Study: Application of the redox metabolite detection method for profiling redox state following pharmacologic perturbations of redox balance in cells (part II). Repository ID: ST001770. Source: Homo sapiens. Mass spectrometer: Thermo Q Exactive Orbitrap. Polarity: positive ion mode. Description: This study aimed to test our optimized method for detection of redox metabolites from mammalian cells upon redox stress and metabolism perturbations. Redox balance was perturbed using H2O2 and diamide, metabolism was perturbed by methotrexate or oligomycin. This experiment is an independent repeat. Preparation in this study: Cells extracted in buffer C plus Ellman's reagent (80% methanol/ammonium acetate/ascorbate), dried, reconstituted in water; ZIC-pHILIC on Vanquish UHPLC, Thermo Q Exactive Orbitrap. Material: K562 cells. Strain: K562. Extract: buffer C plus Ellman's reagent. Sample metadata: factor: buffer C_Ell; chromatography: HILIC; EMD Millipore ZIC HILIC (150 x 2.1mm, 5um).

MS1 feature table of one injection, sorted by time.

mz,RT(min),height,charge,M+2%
145.170,5.65,6.5e4,-,-
284.098,5.69,5.7e5,1,-
204.134,5.69,5.3e5,-,-
116.070,5.69,2.6e5,-,-
102.091,5.69,1.3e5,-,-
710.198,5.69,1.1e5,-,-
216.066,5.69,1.0e5,-,-
168.090,5.69,1.0e5,-,-
159.149,5.69,9.5e4,-,-
106.086,5.69,9.2e4,-,-
774.598,5.69,9.1e4,-,-
152.057,5.69,8.4e4,-,-
560.415,5.69,8.3e4,-,-
304.247,5.69,7.7e4,-,-
415.210,5.69,7.5e4,-,-
357.282,5.69,7.2e4,-,-
163.076,5.69,6.4e4,-,-
212.143,5.69,6.3e4,-,-
193.134,5.69,5.4e4,-,-
194.084,5.73,6.1e5,-,-
160.097,5.73,2.8e5,-,-
298.096,5.73,2.4e5,-,-
735.570,5.73,1.4e5,-,-
350.181,5.73,1.4e5,-,-
184.073,5.73,1.4e5,-,-
514.311,5.73,1.1e5,-,-
214.099,5.73,1.1e5,-,-
250.188,5.73,8.0e4,-,-
132.096,5.76,9.8e5,-,-
652.029,5.76,1.6e5,-,-
212.091,5.76,1.4e5,-,-
269.124,5.76,1.4e5,-,-
144.023,5.76,1.3e5,-,-
177.113,5.76,1.2e5,-,-
86.075,5.76,1.2e5,-,-
234.185,5.76,1.2e5,-,-
537.166,5.76,9.0e4,-,-
131.090,5.76,8.5e4,-,-
325.142,5.76,7.5e4,-,-
86.099,5.80,3.6e5,-,-
425.300,5.80,3.1e5,-,-
132.118,5.80,1.4e5,-,-
859.897,5.80,1.3e5,-,-
115.075,5.80,1.2e5,-,-
159.117,5.80,1.0e5,-,-
444.269,5.80,1.0e5,-,-
209.153,5.80,9.9e4,-,-
745.592,5.80,7.4e4,-,-
100.076,5.80,7.1e4,-,-
92.110,5.83,7.6e5,-,-
133.099,5.83,5.3e5,-,-
176.066,5.83,5.0e5,-,-
87.093,5.83,2.5e5,-,-
371.236,5.83,2.4e5,-,-
137.046,5.83,2.4e5,-,-
171.138,5.83,1.9e5,-,-
554.334,5.83,1.8e5,-,-
263.076,5.83,1.4e5,-,-
432.237,5.83,1.2e5,-,-
128.058,5.83,1.1e5,-,-
172.152,5.83,1.1e5,-,-
456.916,5.83,9.0e4,-,-
809.585,5.83,6.5e4,-,-
118.090,5.87,1.0e6,-,-
440.942,5.87,9.9e5,1,-
132.108,5.87,6.5e5,-,-
118.120,5.87,4.2e5,-,-
118.051,5.87,2.8e5,-,-
858.895,5.87,2.5e5,-,-
536.165,5.87,2.1e5,-,-
136.021,5.87,2.0e5,-,-
118.077,5.87,2.0e5,-,-
321.201,5.87,1.8e5,-,-
118.070,5.87,1.6e5,-,-
366.186,5.87,1.6e5,-,-
252.101,5.87,1.3e5,-,-
774.634,5.87,1.1e5,-,-
438.378,5.87,8.7e4,-,-
200.184,5.87,7.5e4,-,-
232.202,5.87,6.9e4,-,-
119.083,5.90,6.6e5,-,-
594.019,5.90,1.4e5,-,-
488.357,5.90,1.2e5,-,-
228.123,5.90,1.2e5,-,-
257.074,5.90,1.1e5,-,-
234.982,5.90,8.1e4,-,-
118.053,5.94,3.5e5,-,-
257.147,5.94,1.5e5,-,-
179.106,5.94,1.2e5,-,-
312.110,5.94,1.1e5,-,-
157.133,5.94,1.1e5,-,-
329.141,5.94,1.1e5,-,-
442.938,5.94,1.0e5,-,-
131.162,5.98,2.5e5,-,-
176.139,5.98,2.0e5,-,-
126.066,5.98,1.3e5,-,-
258.108,5.98,1.2e5,-,-
415.008,5.98,1.2e5,-,-
118.101,5.98,1.1e5,-,-
201.087,5.98,8.1e4,-,-
175.071,5.98,7.8e4,-,-
652.935,5.98,7.5e4,-,-
141.066,5.98,7.0e4,-,-
174.123,6.01,6.5e5,-,-
288.191,6.01,2.9e5,-,-
150.051,6.01,2.3e5,-,-
340.267,6.01,1.7e5,-,-
782.566,6.01,1.5e5,1,-
630.953,6.01,1.3e5,-,-
364.136,6.01,7.8e4,-,-
100.076,6.01,5.7e4,-,-
158.081,6.05,3.4e5,-,-
328.011,6.05,1.2e5,-,-
325.142,6.05,1.1e5,-,-
482.404,6.05,1.0e5,-,-
560.469,6.05,9.9e4,-,-
217.118,6.05,8.9e4,-,-
447.346,6.05,7.5e4,-,-
149.060,6.05,5.4e4,-,-
90.066,6.09,4.4e5,-,-
194.022,6.09,2.9e5,-,-
287.118,6.09,2.7e5,-,-
87.026,6.09,2.5e5,-,-
645.032,6.09,2.5e5,-,-
206.094,6.09,2.2e5,-,-
178.130,6.09,1.9e5,-,-
156.051,6.09,1.8e5,-,-
215.130,6.09,1.8e5,-,-
188.079,6.09,1.7e5,-,-
184.181,6.09,1.3e5,-,-
189.067,6.09,1.2e5,-,-
416.001,6.09,7.6e4,-,-
445.977,6.09,7.4e4,-,-
256.175,6.09,5.8e4,-,-
721.591,6.09,5.0e4,-,-
159.091,6.12,7.9e5,-,-
249.060,6.12,5.1e5,1,-
151.058,6.12,4.4e5,-,-
132.081,6.12,3.5e5,-,-
337.161,6.12,3.5e5,-,-
171.028,6.12,3.2e5,-,-
188.061,6.12,2.4e5,-,-
155.068,6.12,1.6e5,-,-
420.223,6.12,1.5e5,-,-
388.189,6.12,1.4e5,-,-
372.065,6.12,1.3e5,-,-
105.037,6.12,1.1e5,-,-
134.031,6.12,9.3e4,-,-
201.123,6.12,9.1e4,-,-
227.175,6.12,9.1e4,-,-
664.460,6.12,9.0e4,-,-
162.112,6.12,8.4e4,-,-
632.968,6.12,8.3e4,-,-
814.685,6.12,8.1e4,-,-
172.040,6.12,7.9e4,-,-
312.111,6.12,7.9e4,-,-
74.024,6.12,6.1e4,-,-
146.081,6.12,6.0e4,-,-
146.060,6.16,1.0e6,1,-
138.048,6.16,1.0e6,-,-
243.052,6.16,9.9e5,1,-
168.077,6.16,6.9e5,-,-
160.108,6.16,4.9e5,-,-
144.081,6.16,4.8e5,-,-
118.065,6.16,4.4e5,-,-
150.064,6.16,3.7e5,-,-
150.063,6.16,2.7e5,-,-
170.060,6.16,2.3e5,-,-
431.168,6.16,2.2e5,-,-
158.068,6.16,2.0e5,-,-
193.095,6.16,1.8e5,-,-
198.104,6.16,1.7e5,-,-
185.164,6.16,1.7e5,-,-
238.115,6.16,1.6e5,-,-
143.073,6.16,1.5e5,-,-
150.065,6.16,1.4e5,-,-
166.107,6.16,1.4e5,-,-
109.063,6.16,1.3e5,-,-
150.009,6.16,1.0e5,-,-
115.021,6.16,9.4e4,-,-
115.054,6.16,9.2e4,-,-
160.042,6.16,8.8e4,-,-
537.165,6.16,8.6e4,-,-
654.950,6.16,8.3e4,-,-
117.057,6.16,8.3e4,-,-
674.010,6.16,7.7e4,-,-
400.243,6.16,7.4e4,-,-
193.133,6.16,7.3e4,-,-
357.282,6.16,6.2e4,-,-
156.077,6.19,5.3e5,-,-
299.118,6.19,2.4e5,-,-
151.055,6.19,1.9e5,-,-
162.997,6.19,1.5e5,-,-
509.217,6.19,1.1e5,-,-
436.341,6.19,9.6e4,-,-
150.107,6.19,9.6e4,-,-
142.050,6.19,6.8e4,-,-
193.143,6.19,5.6e4,-,-
400.085,6.19,5.3e4,-,-
138.055,6.23,5.6e5,-,-
178.086,6.23,3.6e5,-,-
174.998,6.23,1.3e5,-,-
210.060,6.23,9.1e4,-,-
245.051,6.23,7.6e4,-,-
142.065,6.23,6.2e4,-,-
212.106,6.23,5.7e4,-,-
388.253,6.23,5.7e4,-,-
710.199,6.27,1.3e5,-,-
285.199,6.27,1.2e5,-,-
234.982,6.27,1.0e5,-,-
185.064,6.27,9.8e4,-,-
159.065,6.27,8.9e4,-,-
810.595,6.27,8.0e4,-,-
74.097,6.27,6.8e4,-,-
170.165,6.27,6.7e4,-,-
176.091,6.27,6.2e4,-,-
172.097,6.27,5.6e4,-,-
200.184,6.27,5.6e4,-,-
188.175,6.27,5.4e4,-,-
289.248,6.27,5.0e4,-,-
238.180,6.27,4.7e4,-,-
182.190,6.30,2.4e5,-,-
464.373,6.30,1.4e5,-,-
601.333,6.30,1.3e5,-,-
415.009,6.30,1.2e5,-,-
383.399,6.30,1.1e5,-,-
569.985,6.30,1.1e5,-,-
208.118,6.30,8.8e4,-,-
374.062,6.30,8.6e4,-,-
159.117,6.30,8.4e4,-,-
300.201,6.30,7.0e4,-,-
83.060,6.30,5.5e4,-,-
170.129,6.30,5.2e4,-,-
130.142,6.30,4.9e4,-,-
184.060,6.34,2.4e5,-,-
264.155,6.34,1.8e5,-,-
199.063,6.34,1.5e5,-,-
186.087,6.34,9.5e4,-,-
226.025,6.34,7.3e4,-,-
371.100,6.34,5.2e4,-,-
141.065,6.37,6.9e5,-,-
709.195,6.37,3.8e5,-,-
174.013,6.37,3.7e5,-,-
257.053,6.37,3.1e5,-,-
413.140,6.37,2.7e5,-,-
423.187,6.37,2.7e5,-,-
261.120,6.37,2.0e5,-,-
202.071,6.37,1.9e5,-,-
303.055,6.37,1.5e5,-,-
181.053,6.37,1.5e5,-,-
198.087,6.37,1.4e5,-,-
227.102,6.37,1.1e5,-,-
677.241,6.37,8.0e4,-,-
140.002,6.37,5.9e4,-,-
675.084,6.41,7.7e5,-,-
262.128,6.41,5.9e5,-,-
130.044,6.41,4.9e5,-,-
244.078,6.41,4.3e5,-,-
170.117,6.41,3.6e5,-,-
245.149,6.41,3.2e5,-,-
164.091,6.41,2.9e5,-,-
375.030,6.41,1.8e5,-,-
230.113,6.41,1.5e5,-,-
130.043,6.41,1.2e5,-,-
86.060,6.41,1.2e5,-,-
440.267,6.41,8.8e4,-,-
231.097,6.41,7.0e4,-,-
154.086,6.41,6.8e4,-,-
776.965,6.45,9.1e5,1,21
600.074,6.45,8.0e5,1,-
123.055,6.45,6.8e5,-,-
102.055,6.45,6.4e5,-,-
168.011,6.45,5.9e5,-,-
159.076,6.45,5.6e5,-,-
120.065,6.45,5.5e5,-,-
171.076,6.45,4.3e5,-,-
172.060,6.45,4.2e5,-,-
204.043,6.45,4.1e5,-,-
371.192,6.45,3.0e5,-,-
174.076,6.45,2.9e5,-,-
784.957,6.45,2.7e5,-,-
237.086,6.45,2.5e5,-,-
306.118,6.45,1.8e5,-,-
559.997,6.45,1.7e5,-,-
285.082,6.45,1.7e5,-,-
146.081,6.45,1.6e5,-,-
253.129,6.45,1.5e5,-,-
186.076,6.45,1.5e5,-,-
203.102,6.45,1.4e5,-,-
142.069,6.45,1.3e5,-,-
161.092,6.45,1.2e5,-,-
201.087,6.45,1.2e5,-,-
90.055,6.45,1.2e5,-,-
244.092,6.45,1.1e5,-,-
187.071,6.45,1.1e5,-,-
201.123,6.45,1.0e5,-,-
128.070,6.45,1.0e5,-,-
126.055,6.45,9.7e4,-,-
445.977,6.45,9.2e4,-,-
257.149,6.45,7.4e4,-,-
142.050,6.45,6.6e4,-,-
214.118,6.45,6.5e4,-,-
215.139,6.45,6.0e4,-,-
706.535,6.45,5.9e4,-,-
244.117,6.45,5.2e4,-,-
190.107,6.48,8.9e5,1,-
144.065,6.48,2.9e5,-,-
806.939,6.48,2.1e5,-,-
143.081,6.48,2.1e5,-,-
194.048,6.48,1.7e5,-,-
540.011,6.48,1.7e5,-,-
260.160,6.48,1.1e5,-,-
561.993,6.48,8.0e4,-,-
622.055,6.48,7.7e4,-,-
176.037,6.48,6.9e4,-,-
193.133,6.48,6.5e4,-,-
814.629,6.48,6.4e4,-,-
147.076,6.48,5.4e4,-,-
119.016,6.52,5.0e5,-,-
410.968,6.52,3.7e5,-,-
224.112,6.52,1.1e5,-,-
136.043,6.52,1.0e5,-,-
347.035,6.52,8.1e4,-,-
153.091,6.52,6.4e4,-,-
152.128,6.52,6.4e4,-,-
226.025,6.52,5.9e4,-,-
148.060,6.55,4.7e5,-,-
258.108,6.55,1.7e5,-,-
191.164,6.55,1.6e5,-,-
106.050,6.55,1.1e5,-,-
188.091,6.55,8.5e4,-,-
436.341,6.55,8.3e4,-,-
267.154,6.55,5.9e4,-,-
147.091,6.55,5.7e4,-,-
143.154,6.55,4.9e4,-,-
121.039,6.59,1.5e5,-,-
464.373,6.59,1.2e5,-,-
170.081,6.59,1.2e5,-,-
232.117,6.59,8.5e4,-,-
250.139,6.59,8.1e4,-,-
400.243,6.59,7.8e4,-,-
192.024,6.59,7.0e4,-,-
144.138,6.59,6.7e4,-,-
444.331,6.59,6.7e4,-,-
212.143,6.59,5.2e4,-,-
142.122,6.59,5.1e4,-,-
746.566,6.59,5.0e4,-,-
111.091,6.59,4.9e4,-,-
285.180,6.59,4.5e4,-,-
205.082,6.63,8.1e5,1,-
227.063,6.63,3.8e5,-,-
188.055,6.63,3.1e5,-,-
74.097,6.63,7.6e4,-,-
168.065,6.63,5.9e4,-,-
193.143,6.63,4.8e4,-,-
205.104,6.66,5.7e5,-,-
346.054,6.66,1.1e5,-,-
111.055,6.66,6.5e4,-,-
357.282,6.66,5.0e4,-,-
432.387,6.66,4.7e4,-,-
318.165,6.66,4.6e4,-,-
191.102,6.70,8.7e5,1,-
203.139,6.70,8.7e5,1,-
243.060,6.70,5.1e5,-,-
267.058,6.70,4.7e5,-,-
145.072,6.70,2.5e5,-,-
90.091,6.70,2.0e5,-,-
118.122,6.70,1.4e5,-,-
217.068,6.70,1.4e5,-,-
172.133,6.70,9.5e4,-,-
228.083,6.70,9.1e4,-,-
74.024,6.70,8.7e4,-,-
217.154,6.70,8.2e4,-,-
372.065,6.70,7.9e4,-,-
150.112,6.70,6.3e4,-,-
195.995,6.70,6.1e4,-,-
160.097,6.70,5.5e4,-,-
160.060,6.70,5.4e4,-,-
157.061,6.74,9.4e5,-,-
160.017,6.74,7.5e5,-,-
115.123,6.74,3.1e5,-,-
431.383,6.74,1.8e5,-,-
428.275,6.74,1.7e5,-,-
383.399,6.74,1.5e5,-,-
213.084,6.74,1.3e5,-,-
162.112,6.74,1.3e5,-,-
245.076,6.74,1.1e5,-,-
158.045,6.74,1.0e5,-,-
198.123,6.74,9.7e4,-,-
560.470,6.74,8.5e4,-,-
374.062,6.74,7.7e4,-,-
194.140,6.74,6.3e4,-,-
238.180,6.74,5.9e4,-,-
364.136,6.74,5.7e4,-,-
365.206,6.74,4.9e4,-,-
403.304,6.74,4.5e4,-,-
261.144,6.77,9.8e5,1,-
339.263,6.77,8.0e5,1,-
102.128,6.77,3.9e5,-,-
295.128,6.77,2.0e5,-,-
